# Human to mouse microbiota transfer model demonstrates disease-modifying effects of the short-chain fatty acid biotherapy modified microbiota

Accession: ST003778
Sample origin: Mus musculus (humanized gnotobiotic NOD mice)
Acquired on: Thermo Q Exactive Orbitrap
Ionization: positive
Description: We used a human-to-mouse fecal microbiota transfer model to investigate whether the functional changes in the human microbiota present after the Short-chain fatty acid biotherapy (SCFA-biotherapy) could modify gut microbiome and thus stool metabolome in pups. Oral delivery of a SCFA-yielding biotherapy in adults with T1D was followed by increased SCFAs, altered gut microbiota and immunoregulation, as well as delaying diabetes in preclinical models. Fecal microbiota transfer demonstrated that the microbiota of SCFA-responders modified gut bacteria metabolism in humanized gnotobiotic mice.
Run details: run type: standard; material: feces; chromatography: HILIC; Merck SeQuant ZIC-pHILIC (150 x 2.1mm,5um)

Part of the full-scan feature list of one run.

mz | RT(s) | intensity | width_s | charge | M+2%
535.2165 | 220 | 2.6e5 | 23 | - | -
239.2010 | 220 | 2.4e5 | 9 | - | -
353.2671 | 220 | 2.3e5 | 20 | - | -
343.1544 | 220 | 2.2e5 | 20 | - | -
483.2688 | 220 | 1.8e5 | 15 | - | -
100.1123 | 220 | 1.8e5 | 35 | - | -
136.1205 | 221 | 5.6e5 | 22 | - | -
291.1079 | 221 | 5.2e5 | 15 | - | -
288.1811 | 221 | 4.5e5 | 16 | - | -
327.0086 | 221 | 3.3e5 | 26 | - | -
285.1320 | 221 | 3.0e5 | 25 | - | -
314.1605 | 221 | 2.9e5 | 20 | - | -
273.1701 | 221 | 2.8e5 | 27 | - | -
334.3111 | 221 | 2.7e5 | 29 | - | -
293.2103 | 221 | 2.7e5 | 19 | - | -
97.0649 | 221 | 2.6e5 | 27 | - | -
111.1170 | 221 | 2.5e5 | 32 | - | -
241.1803 | 221 | 2.5e5 | 23 | - | -
241.0746 | 221 | 2.1e5 | 16 | - | -
453.1901 | 221 | 1.9e5 | 11 | - | -
243.1954 | 221 | 1.7e5 | 14 | - | -
335.2212 | 221 | 1.7e5 | 6 | - | -
358.2594 | 221 | 1.6e5 | 12 | - | -
506.2536 | 221 | 1.5e5 | 9 | - | -
199.1699 | 221 | 6.3e5 | 43 | - | -
294.1553 | 221 | 5.7e5 | 17 | - | -
253.1803 | 221 | 5.6e5 | 29 | - | -
437.1938 | 221 | 4.9e5 | 19 | - | -
255.2322 | 221 | 4.8e5 | 21 | - | -
332.2071 | 221 | 3.6e5 | 20 | - | -
205.1440 | 221 | 2.8e5 | 15 | - | -
190.0504 | 221 | 2.6e5 | 21 | - | -
270.2072 | 221 | 2.4e5 | 18 | - | -
255.1960 | 221 | 2.1e5 | 6 | - | -
453.3113 | 221 | 1.9e5 | 9 | - | -
203.0920 | 221 | 1.9e5 | 16 | - | -
297.2054 | 221 | 1.6e5 | 12 | - | -
231.1596 | 221 | 1.6e5 | 7 | - | -
265.1798 | 221 | 1.6e5 | 16 | - | -
171.1384 | 222 | 7.2e5 | 22 | - | -
239.1643 | 222 | 3.3e5 | 35 | - | -
172.0972 | 222 | 2.9e5 | 14 | - | -
185.1543 | 222 | 2.8e5 | 22 | - | -
294.2432 | 222 | 2.6e5 | 24 | - | -
266.1967 | 222 | 2.5e5 | 16 | - | -
279.1451 | 222 | 2.5e5 | 29 | - | -
167.1435 | 222 | 2.5e5 | 21 | - | -
296.2588 | 222 | 2.4e5 | 30 | - | -
265.2570 | 223 | 6.9e5 | 22 | - | -
225.2217 | 223 | 5.9e5 | 23 | - | -
226.2169 | 223 | 5.8e5 | 26 | - | -
254.2117 | 223 | 4.8e5 | 25 | - | -
286.2015 | 223 | 4.6e5 | 31 | - | -
267.1958 | 223 | 3.1e5 | 21 | - | -
268.2275 | 223 | 2.8e5 | 10 | - | -
357.1705 | 223 | 2.0e5 | 8 | - | -
309.2056 | 223 | 1.8e5 | 13 | - | -
331.1003 | 224 | 3.9e5 | 22 | - | -
505.2507 | 224 | 3.5e5 | 27 | - | -
316.1751 | 224 | 3.0e5 | 29 | - | -
152.1518 | 224 | 2.9e5 | 16 | - | -
179.1074 | 224 | 2.0e5 | 8 | - | -
157.0499 | 224 | 2.0e5 | 17 | - | -
295.1910 | 224 | 1.8e5 | 17 | - | -
178.0585 | 225 | 5.5e5 | 18 | - | -
213.1489 | 225 | 5.4e5 | 26 | - | -
219.1961 | 225 | 3.1e5 | 15 | - | -
384.0953 | 225 | 2.9e5 | 28 | - | -
628.2498 | 225 | 2.4e5 | 14 | - | -
133.0653 | 225 | 2.3e5 | 26 | - | -
300.1451 | 225 | 2.2e5 | 16 | - | -
409.1632 | 225 | 2.1e5 | 11 | - | -
250.2162 | 225 | 2.0e5 | 10 | - | -
144.1386 | 225 | 1.6e5 | 8 | - | -
101.0598 | 226 | 7.4e5 | 19 | - | -
154.1310 | 226 | 7.1e5 | 22 | - | -
256.2273 | 226 | 6.2e5 | 24 | - | -
237.1855 | 226 | 6.0e5 | 27 | - | -
208.1549 | 226 | 4.3e5 | 10 | - | -
403.2025 | 226 | 4.1e5 | 22 | - | -
376.1771 | 226 | 3.8e5 | 22 | - | -
230.1753 | 226 | 3.3e5 | 29 | - | -
259.1910 | 226 | 3.3e5 | 30 | - | -
228.2327 | 226 | 2.9e5 | 26 | - | -
266.2331 | 226 | 2.8e5 | 14 | - | -
384.2962 | 226 | 2.7e5 | 19 | - | -
386.2541 | 226 | 2.5e5 | 9 | - | -
127.1120 | 226 | 2.3e5 | 19 | - | -
221.1540 | 226 | 2.1e5 | 15 | - | -
260.1497 | 226 | 1.9e5 | 9 | - | -
391.2025 | 227 | 5.6e5 | 20 | - | -
231.1231 | 227 | 5.5e5 | 18 | - | -
267.1590 | 227 | 4.8e5 | 29 | - | -
374.1968 | 227 | 4.1e5 | 26 | - | -
231.1345 | 227 | 3.2e5 | 17 | - | -
330.1913 | 227 | 3.0e5 | 29 | - | -
217.1439 | 227 | 2.4e5 | 10 | - | -
223.1327 | 227 | 2.2e5 | 18 | - | -
95.0856 | 228 | 7.5e5 | 17 | - | -
388.1838 | 228 | 3.8e5 | 25 | - | -
